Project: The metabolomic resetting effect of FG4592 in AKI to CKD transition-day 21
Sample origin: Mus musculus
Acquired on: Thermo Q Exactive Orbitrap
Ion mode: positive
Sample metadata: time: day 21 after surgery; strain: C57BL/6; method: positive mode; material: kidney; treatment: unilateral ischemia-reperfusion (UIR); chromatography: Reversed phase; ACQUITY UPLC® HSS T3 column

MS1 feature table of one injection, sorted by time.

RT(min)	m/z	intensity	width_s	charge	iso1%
5.48	195.1	2.5e5	6	-	-
5.48	100.1	2.5e5	11	-	-
5.48	277.1	2.1e5	11	-	-
5.48	211.1	2.0e5	11	-	-
5.50	224.1	1.1e6	14	-	-
5.50	151.1	8.6e5	22	-	-
5.50	177.1	3.7e5	8	-	-
5.50	125.1	2.6e5	33	-	-
5.53	285.1	4.2e6	6	-	-
5.53	153.0	2.4e6	8	-	-
5.53	166.1	1.6e6	6	-	-
5.53	287.2	1.2e6	5	1	9
5.53	151.1	5.3e5	6	-	-
5.53	160.1	2.6e5	51	-	-
5.53	182.1	2.5e5	6	-	-
5.55	153.0	1.6e6	18	-	-
5.55	98.5	1.2e6	58	-	-
5.55	183.0	6.9e5	6	-	-
5.55	282.1	5.5e5	9	-	-
5.55	120.1	4.8e5	14	-	-
5.55	221.1	4.6e5	6	-	-
5.55	99.1	3.4e5	18	-	-
5.55	133.1	2.9e5	6	-	-
5.55	153.1	2.5e5	14	-	-
5.55	142.1	2.2e5	39	-	-
5.58	194.1	2.3e6	8	1	5
5.58	171.1	1.9e6	14	-	-
5.58	298.0	1.7e6	8	1	22
5.58	269.0	1.6e6	8	-	-
5.58	319.0	1.5e6	8	1	7
5.58	326.1	1.1e6	6	-	-
5.58	251.0	5.9e5	8	1	29
5.58	129.1	5.7e5	17	-	-
5.58	222.1	5.4e5	25	-	-
5.58	276.1	4.7e5	9	-	-
5.58	148.0	3.8e5	9	-	-
5.58	314.0	3.1e5	6	-	-
5.58	350.9	3.0e5	9	-	-
5.58	169.1	2.5e5	9	-	-
5.58	177.1	2.4e5	9	-	-
